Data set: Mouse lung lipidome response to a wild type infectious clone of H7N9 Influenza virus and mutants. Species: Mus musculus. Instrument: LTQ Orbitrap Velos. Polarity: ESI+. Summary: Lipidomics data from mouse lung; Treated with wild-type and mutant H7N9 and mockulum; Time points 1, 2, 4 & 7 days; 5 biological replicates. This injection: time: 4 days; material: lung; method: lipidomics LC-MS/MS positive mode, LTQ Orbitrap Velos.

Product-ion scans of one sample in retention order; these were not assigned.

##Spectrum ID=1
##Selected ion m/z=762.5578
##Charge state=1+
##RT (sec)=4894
 m/z (Th)     Abund
 184.0406       168
 505.1294        23
 607.4247        79
 663.4906       999
 664.4958        30
 702.8112        24
 744.7115        72
 745.6696        31

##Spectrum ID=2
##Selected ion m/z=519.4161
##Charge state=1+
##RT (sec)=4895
 m/z (Th)     Abund
 139.0847        45
 195.1471        87
 253.2193        48
 255.1674        59
 313.2995        50
 327.2706        67
 371.2525        44
 387.3137        81
 389.3752        56
 407.3140        50
 420.3510        92
 425.2021        43
 429.3643        44
 431.4550       110
 445.4019        75
 459.4213       147
 461.2047       276
 462.3704        48
 473.3188        75
 474.4712        70
 475.4494        56
 477.5068        64
 483.4790        71
 500.5365        95
 501.4731       999
 502.4542       251
 503.2734        79
 511.1499        47

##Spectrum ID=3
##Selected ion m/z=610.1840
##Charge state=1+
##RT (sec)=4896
 m/z (Th)     Abund
 100.1122        87
 147.0656        29
 149.0449       449
 167.0556       110
 221.0843       538
 225.0432        73
 239.0948       281
 255.2318        42
 266.9991       156
 268.9793        54
 281.0513       321
 283.2637       184
 285.0098       999
 299.0621       449
 311.2940        34
 326.9649        42
 339.0366        30
 344.9766       159
 355.0700       950
 359.0260        25
 400.9850       273
 415.0373        79
 418.9955       142

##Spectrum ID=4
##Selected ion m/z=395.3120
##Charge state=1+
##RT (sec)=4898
 m/z (Th)     Abund
 109.0956        45
 111.1254        45
 123.1430        88
 125.0973        74
 137.0801        43
 151.0816       124
 165.1581        86
 167.2189        32
 179.1097        47
 193.1053        63
 221.1200        59
 233.2077        47
 235.2323        45
 263.2719        37
 295.3074        53
 307.2573        73
 319.1465        41
 321.2285        38
 333.3607        33
 335.3149       171
 337.2911        92
 338.3630        35
 349.3853       101
 359.3678       203
 367.4081        41
 376.3486        37
 377.3295       999
 378.2388       119

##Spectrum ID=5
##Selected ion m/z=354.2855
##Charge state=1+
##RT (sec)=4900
 m/z (Th)     Abund
 103.0897       999
 175.0572       658
 337.2589       265

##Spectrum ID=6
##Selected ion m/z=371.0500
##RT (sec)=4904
 m/z (Th)     Abund
 106.0992        46
 111.0838        40
 129.0212       172
 147.0194       193
 195.0077       191
 209.0954        33
 237.1284        25
 239.1502        25
 241.1354       256
 253.1481        38
 255.1950        44
 259.1602       674
 268.2658        93
 269.1049        26
 287.1360        30
 295.0782        95
 310.3062        29
 311.0822       154
 312.2389        25
 313.2401        39
 328.2719        31
 329.0406       999
 329.9388        44
 335.3876        32
 353.0516       454
 354.1447        71
 355.0749       496
 355.9487        25

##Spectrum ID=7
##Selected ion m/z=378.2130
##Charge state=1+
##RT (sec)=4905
 m/z (Th)     Abund
  97.1165       146
  99.0729       130
 100.1322        82
 113.1526       129
 115.1179       145
 123.1069        90
 137.0508        55
 151.0433        68
 155.0701        72
 184.9471        50
 248.1458        67
 262.1413        47
 279.0981        76
 289.3085        87
 316.3209        46
 318.2534       185
 319.1165        98
 320.1235       179
 321.1308        63
 322.1363        55
 332.3072        76
 336.2336        90
 342.2242        51
 343.2426       134
 359.1600       160
 360.2353       999
 361.2120       645
 362.1908        53

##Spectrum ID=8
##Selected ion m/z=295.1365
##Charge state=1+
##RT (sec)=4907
 m/z (Th)     Abund
 123.0960        78
 135.1152        32
 149.1222        70
 151.1685        29
 157.1041        34
 165.1508        35
 177.0886        51
 179.1580        49
 181.1110        48
 183.0630        39
 195.0897        32
 205.1346        30
 207.0538        71
 209.2251        38
 211.2018        44
 219.1339        46
 221.1316        77
 223.1183        30
 233.1848        40
 235.1118       143
 237.0576       951
 238.1261        60
 249.2241        74
 253.0773       100
 259.1393       130
 267.2835        69
 277.1438       999
 278.1303        97

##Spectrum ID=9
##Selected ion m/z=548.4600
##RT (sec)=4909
 m/z (Th)     Abund
 123.0223        64
 295.2770        50
 305.2127       149
 306.1768        85
 320.2923        64
 388.4521        57
 416.4161        53
 417.3805        75
 418.3167       118
 447.5063        57
 448.4613       132
 449.4413       595
 460.4789        85
 474.5228        98
 475.4929       200
 487.5038        56
 488.5316       189
 489.7029        77
 490.4394       192
 491.2352        92
 502.4564        75
 504.3778        50
 512.4954        68
 513.4111        79
 520.2049        53
 530.4453       999
 531.3392       660
 532.2596        61

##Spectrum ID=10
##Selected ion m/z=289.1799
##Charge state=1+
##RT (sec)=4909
 m/z (Th)     Abund
  97.0652        50
  98.9844        56
 106.0864       572
 107.0898       170
 109.0643        39
 116.9092       191
 123.0812        32
 124.9997        60
 132.9043        43
 135.1169        34
 144.9403       192
 160.9764        34
 162.9738        67
 172.9716       999
 173.9724        40
 174.9146       919
 174.9694        47
 177.1610        36
 179.0713        31
 190.9828        53
 227.2007        46
 228.2040       259
 229.0344       163
 229.1596        33
 243.2113        33
 271.1676       105
 271.2043        63
 271.2431        58

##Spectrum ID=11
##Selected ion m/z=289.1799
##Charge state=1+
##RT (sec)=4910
 m/z (Th)     Abund
 106.1193       383
 107.1371       139
 123.1324        99
 125.1516        40
 139.8874        45
 161.1141        57
 169.0359        43
 177.0494        58
 203.1530        47
 205.1898        50
 206.9029        62
 219.2123        79
 226.1275        50
 227.2128        75
 228.1752       204
 229.0326       627
 230.1232       145
 231.1078       100
 233.2492        55
 243.1957       175
 244.1871        68
 246.1876        71
 247.1380        73
 248.2234        41
 253.1930       165
 261.2332        77
 271.1938       999
 272.1043       320

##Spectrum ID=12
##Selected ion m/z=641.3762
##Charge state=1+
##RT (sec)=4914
 m/z (Th)     Abund
 195.0754       623
 235.1238       107
 283.2452       426
 284.2722       213
 337.2797       142
 395.4621       105
 397.3231       103
 409.2755       157
 423.2748       110
 426.9948       107
 437.3099       122
 447.3790       104
 469.4084       187
 511.3086       152
 513.4693       144
 523.2545       119
 525.5042       110
 539.4084       157
 553.1140       122
 581.4587       564
 582.4890       132
 583.4479       265
 600.3357       105
 605.4550       121
 606.6086       237
 622.7062       363
 623.5850       999
 624.5463       415
